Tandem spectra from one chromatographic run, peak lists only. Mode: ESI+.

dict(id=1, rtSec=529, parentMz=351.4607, peakList=[(99.0643, 41), (139.0727, 35), (177.1609, 32), (195.1658, 32), (228.0505, 35), (243.9367, 32), (254.1411, 32), (275.2632, 33), (293.3100, 32), (303.1780, 34), (311.2953, 32), (312.2884, 39), (313.1705, 46), (313.2948, 44), (330.2000, 33), (331.2711, 34), (333.2711, 100), (349.1811, 54)])

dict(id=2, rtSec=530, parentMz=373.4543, peakList=[(132.0996, 100), (179.8270, 62), (188.1008, 76), (196.2011, 54), (226.9415, 62), (250.1348, 71), (255.1252, 53), (267.1564, 48), (274.1371, 75), (287.1204, 47), (293.1803, 62), (305.9110, 57), (339.7480, 71), (340.6912, 54), (351.8728, 53), (371.1532, 61), (371.1904, 49), (371.6793, 47)])

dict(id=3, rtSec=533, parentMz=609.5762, peakList=[(394.1950, 8), (435.2114, 16), (449.2239, 8), (463.2173, 9), (464.2118, 13), (476.2170, 11), (477.2242, 24), (478.2328, 15), (491.2549, 6), (493.2534, 9), (521.2168, 8), (533.2534, 13), (534.2499, 7), (535.2369, 17), (536.2410, 18), (550.2577, 100), (551.2554, 41), (591.2528, 8)])

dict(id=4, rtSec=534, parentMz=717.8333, peakList=[(229.0164, 58), (240.1080, 65), (254.1067, 66), (283.1899, 70), (288.9175, 58), (357.1447, 89), (394.3728, 62), (446.8918, 72), (465.2176, 58), (494.2965, 68), (543.1672, 59), (560.3483, 61), (581.8104, 65), (582.1992, 68), (582.4345, 59), (615.8468, 100), (642.5221, 66), (715.3647, 58)])

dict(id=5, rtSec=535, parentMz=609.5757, peakList=[(435.2145, 17), (449.2310, 10), (450.2402, 9), (463.2130, 16), (477.2274, 24), (478.2325, 13), (479.2383, 7), (492.2503, 9), (521.2166, 10), (533.2499, 9), (534.2549, 11), (535.2305, 17), (536.2321, 14), (537.2441, 9), (550.2578, 100), (551.2597, 39), (552.2618, 13), (591.2625, 10)])

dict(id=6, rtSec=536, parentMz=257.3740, peakList=[(49.0274, 27), (107.0805, 30), (108.9374, 28), (111.1161, 26), (113.0586, 27), (117.0892, 100), (121.0970, 26), (128.9490, 25), (135.1170, 26), (137.1297, 35), (145.1232, 39), (189.0438, 25), (195.0854, 25), (201.1782, 50), (205.1767, 24), (215.2003, 29), (219.2109, 35), (226.1077, 25)])

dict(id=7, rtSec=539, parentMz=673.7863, peakList=[(130.0902, 79), (158.9693, 87), (294.9378, 77), (330.9091, 72), (360.2041, 96), (398.2540, 100), (437.1734, 75), (466.5182, 70), (536.8780, 75), (539.0332, 74), (539.2873, 72), (567.2540, 100), (569.2224, 83), (602.2686, 75), (633.0641, 77), (670.4587, 79), (670.6140, 75), (671.2819, 92)])

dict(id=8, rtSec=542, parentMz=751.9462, peakList=[(226.9496, 8), (282.2723, 8), (387.1312, 8), (492.8767, 8), (501.3500, 8), (516.3137, 9), (523.2361, 8), (638.3065, 9), (653.3263, 9), (655.3039, 14), (709.3795, 100), (710.3848, 50), (710.4921, 8), (711.3782, 49), (712.3774, 14), (732.5490, 8), (749.4950, 18), (749.5504, 9)])

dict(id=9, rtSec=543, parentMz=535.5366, peakList=[(133.0824, 22), (244.8450, 15), (262.9196, 21), (423.2410, 16), (434.2032, 21), (434.2499, 31), (435.2501, 39), (445.2119, 15), (447.2186, 32), (448.2197, 18), (464.8907, 16), (484.8392, 19), (505.2894, 14), (506.5269, 16), (507.2680, 26), (508.2817, 21), (518.2484, 18), (533.2547, 100)])

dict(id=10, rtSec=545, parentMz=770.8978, peakList=[(158.9568, 35), (175.0407, 37), (184.0758, 37), (226.9505, 100), (242.9185, 30), (336.9375, 36), (338.7991, 33), (426.3209, 31), (430.9131, 37), (463.2064, 31), (498.9004, 38), (568.3398, 31), (634.8791, 49), (687.8853, 37), (706.4778, 31), (734.9368, 31), (753.4890, 67), (754.4896, 44)])

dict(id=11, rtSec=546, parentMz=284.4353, peakList=[(82.0460, 72), (100.0749, 72), (116.0998, 94), (158.1550, 82), (159.9718, 100), (164.1512, 70), (170.0980, 74), (171.0309, 72), (206.1571, 76), (282.1958, 74)])

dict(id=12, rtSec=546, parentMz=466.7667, peakList=[(167.0702, 100), (216.9247, 88), (242.2849, 71), (244.1138, 92), (258.1184, 85), (262.9164, 75), (306.8934, 69), (330.8366, 83), (339.2863, 75), (419.6994, 90), (431.3724, 73), (464.9078, 77), (465.1996, 77)])

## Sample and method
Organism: Cyanobacteria
Acquired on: maXis
Preparation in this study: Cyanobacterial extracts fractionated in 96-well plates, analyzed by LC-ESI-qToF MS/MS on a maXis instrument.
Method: LC-ESI-qToF MS/MS, maXis
Study: Cyanobacteria
